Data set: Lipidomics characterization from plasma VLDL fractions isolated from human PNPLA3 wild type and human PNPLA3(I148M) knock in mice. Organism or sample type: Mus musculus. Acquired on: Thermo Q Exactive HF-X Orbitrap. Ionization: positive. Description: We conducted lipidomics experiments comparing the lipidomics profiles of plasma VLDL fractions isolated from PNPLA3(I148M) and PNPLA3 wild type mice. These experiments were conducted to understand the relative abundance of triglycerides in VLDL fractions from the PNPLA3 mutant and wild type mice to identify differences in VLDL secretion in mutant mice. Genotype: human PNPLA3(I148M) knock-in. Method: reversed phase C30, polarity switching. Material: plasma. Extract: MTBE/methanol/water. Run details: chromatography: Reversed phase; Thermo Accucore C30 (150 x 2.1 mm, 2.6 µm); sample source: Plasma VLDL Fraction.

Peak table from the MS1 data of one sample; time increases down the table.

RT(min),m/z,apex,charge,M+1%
18.97,443.183,3.6e5,-,-
18.97,740.578,1.9e5,-,-
18.97,429.319,1.6e5,-,-
18.98,207.149,1.5e5,-,-
18.98,204.124,1.5e5,-,-
18.98,340.332,1.4e5,-,-
19.00,414.270,1.7e5,-,-
19.03,338.218,1.7e5,-,-
19.03,814.715,1.4e5,-,-
19.04,313.198,1.5e5,-,-
19.04,323.183,1.5e5,-,-
19.06,672.627,6.3e5,1,44
19.06,632.635,5.1e5,1,63
19.06,469.393,2.0e5,-,-
19.06,751.633,1.8e5,-,-
19.06,255.145,1.5e5,-,-
19.06,341.112,1.4e5,-,-
19.07,740.701,1.6e5,-,-
19.12,945.696,7.5e5,1,67
19.13,1011.778,2.6e5,1,75
19.13,869.664,1.7e5,1,75
19.13,341.157,1.5e5,-,-
19.14,864.709,6.0e5,1,57
19.14,592.567,2.1e5,-,-
19.14,266.197,2.0e5,-,-
19.14,313.162,1.7e5,-,-
19.14,732.619,1.6e5,-,-
19.14,297.167,1.6e5,-,-
19.14,577.568,1.4e5,-,-
19.16,995.712,3.5e5,1,66
19.16,1017.895,3.0e5,1,69
19.16,914.725,3.0e5,1,73
19.16,392.288,1.4e5,-,-
19.17,1040.772,3.9e5,1,86
19.17,995.913,2.6e5,1,97
19.17,245.136,1.6e5,-,-
19.19,413.266,5.1e5,-,-
19.19,437.194,1.9e5,-,-
19.19,261.196,1.4e5,-,-
19.20,591.565,4.7e5,-,-
19.20,665.600,2.4e5,-,-
19.20,268.140,2.0e5,-,-
19.20,562.576,1.9e5,-,-
19.20,211.169,1.5e5,-,-
19.20,496.385,1.4e5,-,-
19.20,278.160,1.4e5,-,-
19.23,356.285,1.8e5,-,-
19.23,542.427,1.8e5,-,-
19.23,201.123,1.4e5,-,-
19.25,385.293,2.3e5,-,-
19.28,817.611,7.7e5,1,56
19.28,795.630,2.7e5,-,-
19.28,883.693,2.2e5,-,-
19.28,483.272,1.6e5,-,-
19.29,294.939,1.8e5,-,-
19.29,337.160,1.5e5,-,-
19.29,801.495,1.4e5,-,-
19.31,659.605,2.2e5,-,-
19.32,219.145,2.5e5,-,-
19.32,218.108,1.7e5,-,-
19.32,452.358,1.6e5,-,-
19.32,311.145,1.5e5,-,-
19.32,222.135,1.4e5,-,-
19.33,637.625,1.5e5,-,-
19.33,689.693,1.5e5,-,-
19.33,378.321,1.5e5,-,-
19.33,258.156,1.4e5,-,-
19.35,921.695,4.7e5,1,70
19.35,987.685,2.3e5,1,67
19.35,340.333,2.3e5,-,-
19.35,419.315,1.5e5,-,-
19.36,1037.793,6.1e5,1,79
19.36,895.680,2.2e5,1,78
19.38,224.150,1.7e5,-,-
19.39,369.351,3.0e5,-,-
19.39,993.772,1.8e5,-,-
19.39,333.240,1.4e5,-,-
19.41,1021.727,3.5e5,1,79
19.41,381.150,1.9e5,-,-
19.41,510.404,1.4e5,-,-
19.41,281.172,1.4e5,-,-
19.42,531.525,1.8e5,-,-
19.42,513.420,1.5e5,-,-
19.42,301.126,1.4e5,-,-
19.42,407.335,1.4e5,-,-
19.44,243.157,2.5e5,-,-
19.44,221.101,1.8e5,-,-
19.45,443.335,3.2e5,-,-
19.45,840.708,2.5e5,-,-
19.45,249.156,2.1e5,-,-
19.47,204.160,1.9e5,-,-
19.48,561.573,4.7e5,-,-
19.48,226.952,3.3e5,-,-
19.48,990.755,2.0e5,-,-
19.48,940.739,1.5e5,-,-
19.50,325.162,2.5e5,-,-
19.50,991.759,2.1e5,-,-
19.50,295.249,2.0e5,-,-
19.50,268.102,1.9e5,-,-
19.50,864.709,1.6e5,-,-
19.50,761.672,1.6e5,-,-
19.51,263.187,1.6e5,-,-
19.51,637.625,1.4e5,-,-
19.52,265.202,2.0e5,-,-
19.54,211.144,1.4e5,-,-
19.55,319.284,2.3e5,-,-
19.55,751.634,1.8e5,-,-
19.55,686.657,1.6e5,-,-
19.55,204.124,1.6e5,-,-
19.55,229.105,1.5e5,-,-
19.55,258.156,1.5e5,-,-
19.55,765.719,1.5e5,-,-
19.55,277.069,1.4e5,-,-
19.57,564.555,1.7e5,-,-
19.57,392.288,1.5e5,-,-
19.58,963.686,4.2e5,1,62
19.58,248.187,2.3e5,-,-
19.58,294.155,2.1e5,-,-
19.58,367.336,1.9e5,-,-
19.58,337.160,1.8e5,-,-
19.58,265.004,1.6e5,-,-
19.58,301.126,1.6e5,-,-
19.58,313.198,1.6e5,-,-
19.60,1013.702,2.9e5,-,-
19.60,384.347,1.9e5,-,-
19.60,420.332,1.7e5,-,-
19.60,373.183,1.6e5,-,-
19.60,483.272,1.5e5,-,-
19.60,281.160,1.5e5,-,-
19.61,291.254,1.5e5,-,-
19.63,871.680,3.4e5,-,-
19.63,226.099,2.7e5,-,-
19.63,409.198,1.8e5,-,-
19.63,212.176,1.7e5,-,-
19.63,293.209,1.7e5,-,-
19.63,365.192,1.5e5,-,-
19.63,222.135,1.4e5,-,-
19.64,1018.787,3.7e5,1,91
19.64,615.488,2.0e5,-,-
19.64,295.213,2.0e5,-,-
19.64,210.160,1.6e5,-,-
19.64,297.167,1.6e5,-,-
19.64,255.145,1.5e5,-,-
19.64,335.219,1.5e5,-,-
19.64,245.136,1.4e5,-,-
19.66,339.178,1.9e5,-,-
19.66,272.970,1.8e5,-,-
19.67,963.778,1.7e5,-,-
19.70,916.740,5.1e5,-,-
19.70,897.695,4.5e5,1,68
19.70,967.760,1.8e5,-,-
19.70,590.607,1.7e5,-,-
19.70,740.579,1.6e5,-,-
19.70,414.270,1.5e5,-,-
19.71,637.625,1.6e5,-,-
19.71,372.280,1.6e5,-,-
19.71,272.186,1.5e5,-,-
19.73,265.166,2.4e5,-,-
19.73,323.145,1.9e5,-,-
19.73,331.209,1.9e5,-,-
19.73,890.724,1.5e5,-,-
19.74,665.600,1.9e5,-,-
19.74,261.242,1.5e5,-,-
19.76,744.674,1.9e5,-,-
19.77,240.153,1.9e5,-,-
19.77,430.364,1.8e5,-,-
19.77,283.187,1.7e5,-,-
19.77,210.085,1.5e5,-,-
19.79,989.702,5.3e5,1,80
19.79,232.155,2.6e5,-,-
19.79,1011.815,2.2e5,-,-
19.79,266.148,2.0e5,-,-
19.79,228.146,1.5e5,-,-
19.79,420.332,1.5e5,-,-
19.80,215.079,3.9e5,-,-
19.80,242.187,3.2e5,-,-
19.80,791.692,2.3e5,-,-
19.80,242.438,2.2e5,-,-
19.80,337.235,2.0e5,-,-
19.80,620.599,1.9e5,-,-
19.80,320.256,1.5e5,-,-
19.82,1018.787,2.0e5,-,-
19.82,313.198,1.9e5,-,-
19.82,713.656,1.8e5,-,-
19.82,668.618,1.6e5,-,-
19.82,222.171,1.5e5,-,-
19.83,395.355,3.9e5,-,-
19.83,1019.789,2.5e5,-,-
19.83,999.742,2.2e5,-,-
19.83,408.332,1.8e5,-,-
19.83,634.634,1.8e5,-,-
19.83,475.394,1.5e5,-,-
19.85,234.097,7.5e5,-,-
19.85,212.149,3.0e5,-,-
19.85,874.699,2.3e5,-,-
19.85,340.332,2.0e5,-,-
19.86,283.224,3.3e5,-,-
19.86,344.176,3.2e5,-,-
19.86,360.180,2.3e5,-,-
19.86,421.352,2.1e5,-,-
19.86,294.939,1.8e5,-,-
19.86,483.272,1.5e5,-,-
19.88,770.691,2.7e5,-,-
19.88,847.680,1.6e5,-,-
19.88,432.238,1.4e5,-,-
19.89,939.686,2.6e5,-,-
19.89,726.612,2.2e5,-,-
19.89,453.398,1.8e5,-,-
19.89,297.203,1.7e5,-,-
19.89,381.150,1.7e5,-,-
19.89,766.718,1.6e5,-,-
19.89,939.778,1.4e5,-,-
19.91,816.710,3.5e5,1,52
19.91,295.188,2.5e5,-,-
19.91,898.698,2.4e5,-,-
19.91,963.778,2.0e5,-,-
19.91,477.478,2.0e5,-,-
19.91,222.135,1.6e5,-,-
19.91,257.136,1.6e5,-,-
19.91,662.665,1.5e5,-,-
19.91,261.242,1.5e5,-,-
19.91,743.679,1.4e5,-,-
19.92,751.633,1.9e5,-,-
19.92,948.715,1.8e5,-,-
19.92,323.183,1.8e5,-,-
19.92,278.269,1.6e5,-,-
19.94,350.266,3.6e5,-,-
19.94,685.555,2.6e5,-,-
19.94,293.270,2.0e5,-,-
19.95,740.702,1.6e5,-,-
19.95,217.120,1.6e5,-,-
19.95,207.149,1.6e5,-,-
19.95,271.176,1.4e5,-,-
19.96,395.351,3.6e5,-,-
19.96,689.642,1.9e5,-,-
19.98,345.189,2.3e5,-,-
19.98,1011.813,2.3e5,-,-
19.98,213.171,1.9e5,-,-
19.98,302.234,1.7e5,-,-
19.98,218.108,1.5e5,-,-
19.98,325.260,1.5e5,-,-
19.99,965.701,6.5e5,1,69
19.99,1020.802,4.9e5,1,92
19.99,1012.816,3.4e5,-,-
19.99,236.195,2.5e5,-,-
19.99,956.771,2.3e5,-,-
19.99,210.180,2.2e5,-,-
19.99,236.438,2.2e5,-,-
19.99,202.138,2.1e5,-,-
19.99,224.941,2.1e5,-,-
19.99,215.176,1.7e5,-,-
19.99,236.446,1.6e5,-,-
19.99,373.183,1.6e5,-,-
20.01,992.771,3.1e5,-,-
20.01,221.176,2.3e5,-,-
20.01,311.256,1.9e5,-,-
20.01,356.286,1.6e5,-,-
20.01,229.105,1.5e5,-,-
20.01,291.254,1.4e5,-,-
20.02,365.193,2.0e5,-,-
20.02,409.198,1.8e5,-,-
20.02,240.171,1.7e5,-,-
20.04,213.110,3.8e5,-,-
20.04,351.330,2.4e5,-,-
20.05,279.144,1.7e5,-,-
20.05,281.160,1.5e5,-,-
20.05,407.335,1.5e5,-,-
20.07,496.385,1.6e5,-,-
20.07,240.153,1.6e5,-,-
20.08,229.166,2.7e5,-,-
20.08,432.238,1.6e5,-,-
20.08,209.165,1.5e5,-,-
20.10,965.792,5.1e5,-,-
20.10,369.298,2.4e5,-,-
20.10,665.600,2.2e5,-,-
20.10,214.050,1.7e5,-,-
20.10,356.285,1.4e5,-,-
20.11,842.725,7.4e5,1,70
20.11,1065.826,7.0e5,1,71
20.11,873.695,6.1e5,1,60
20.11,645.666,2.2e5,-,-
20.11,272.970,2.1e5,-,-
20.11,686.656,1.9e5,-,-
20.11,294.939,1.8e5,-,-
20.11,452.358,1.7e5,-,-
20.11,313.198,1.6e5,-,-
20.11,425.287,1.5e5,-,-
20.11,518.260,1.4e5,-,-
20.13,923.711,4.3e5,-,-
20.13,425.367,2.7e5,-,-
20.13,939.778,2.6e5,-,-
20.13,437.194,2.5e5,-,-
20.13,675.659,2.2e5,-,-
20.13,309.203,2.1e5,-,-
20.13,590.607,1.8e5,-,-
20.13,245.136,1.6e5,-,-
20.13,340.332,1.5e5,-,-
20.14,973.727,4.6e5,1,85
20.16,265.127,2.7e5,-,-
20.16,283.187,1.9e5,-,-
20.16,453.399,1.9e5,-,-
20.16,420.332,1.6e5,-,-
20.16,293.209,1.6e5,-,-
20.16,814.715,1.5e5,-,-
20.17,214.180,1.6e5,-,-
20.19,927.734,6.7e5,-,-
20.19,932.772,5.7e5,1,74
20.19,381.150,1.7e5,-,-
20.20,792.709,5.1e5,1,57
20.20,906.756,4.8e5,1,71
20.20,823.680,2.3e5,-,-
20.20,432.281,1.7e5,-,-
20.20,409.198,1.7e5,-,-
20.20,637.625,1.5e5,-,-
20.22,619.597,4.9e5,-,-
20.22,281.122,2.6e5,-,-
20.26,849.695,6.7e5,1,55
20.26,928.735,1.8e5,-,-
20.26,257.114,1.6e5,-,-
20.27,993.816,4.1e5,-,-
20.27,915.778,3.0e5,-,-
20.27,958.786,2.7e5,-,-
20.27,230.187,2.3e5,-,-
20.27,341.112,2.0e5,-,-
20.27,263.150,1.8e5,-,-
20.27,876.760,1.6e5,-,-
20.29,880.719,5.6e5,1,72
20.29,242.691,3.1e5,-,-
20.29,224.940,2.6e5,-,-
20.29,1013.828,2.4e5,-,-
20.29,279.182,2.2e5,-,-
20.29,477.478,2.2e5,-,-
20.29,339.178,2.1e5,-,-
20.29,891.685,2.1e5,-,-
20.29,242.942,2.1e5,-,-
20.29,942.705,2.1e5,-,-
20.29,242.699,1.9e5,-,-
20.29,254.161,1.9e5,-,-
20.29,278.160,1.8e5,-,-
20.29,987.813,1.8e5,-,-
20.29,662.665,1.7e5,-,-
20.29,384.348,1.6e5,-,-
20.30,991.717,4.7e5,1,57
20.30,331.209,1.6e5,-,-
20.32,227.187,3.0e5,-,-
20.32,325.198,2.4e5,-,-
20.32,343.224,2.3e5,-,-
20.32,313.996,2.2e5,-,-
20.32,257.161,2.2e5,-,-
20.32,252.181,1.8e5,-,-
20.32,270.143,1.8e5,-,-
20.32,457.277,1.7e5,-,-
20.32,628.501,1.7e5,-,-
20.32,673.697,1.6e5,-,-
20.33,949.727,7.2e5,1,79
20.33,1015.810,4.3e5,1,64
20.33,820.731,2.4e5,-,-
20.33,916.782,2.4e5,-,-
20.33,269.161,2.3e5,-,-
20.33,327.178,2.1e5,-,-
20.33,210.180,1.7e5,-,-
20.33,266.148,1.7e5,-,-
20.33,261.196,1.6e5,-,-
20.33,339.214,1.6e5,-,-
20.33,475.394,1.5e5,-,-
20.35,986.890,3.6e5,-,-
20.35,320.256,1.6e5,-,-
20.35,265.003,1.6e5,-,-
20.35,222.171,1.5e5,-,-
20.36,766.719,2.2e5,-,-
20.36,918.704,2.0e5,-,-
20.36,414.270,1.8e5,-,-
20.36,690.696,1.6e5,-,-
20.36,689.642,1.5e5,-,-
20.38,882.756,4.5e5,1,68
20.38,212.176,1.5e5,-,-
20.39,372.280,1.8e5,-,-
20.39,1071.939,1.8e5,-,-
20.41,917.700,3.0e5,-,-
20.41,294.939,1.5e5,-,-
20.44,344.228,3.5e5,-,-
20.44,271.227,3.2e5,-,-
20.44,289.162,3.0e5,-,-
20.44,341.193,2.2e5,-,-
20.44,221.101,2.1e5,-,-
20.44,224.188,1.4e5,-,-
20.45,374.303,4.2e5,-,-
20.45,1013.830,4.1e5,-,-
20.45,235.155,3.5e5,-,-
20.45,290.234,3.2e5,-,-
20.45,236.950,3.0e5,-,-
20.45,388.254,2.6e5,-,-
20.45,421.352,2.5e5,-,-
20.45,969.816,2.4e5,-,-
20.45,301.162,2.3e5,-,-
20.45,931.918,2.2e5,-,-
20.45,215.176,2.2e5,-,-
20.45,277.202,2.1e5,-,-
20.45,761.672,2.0e5,-,-
20.45,620.599,1.9e5,-,-
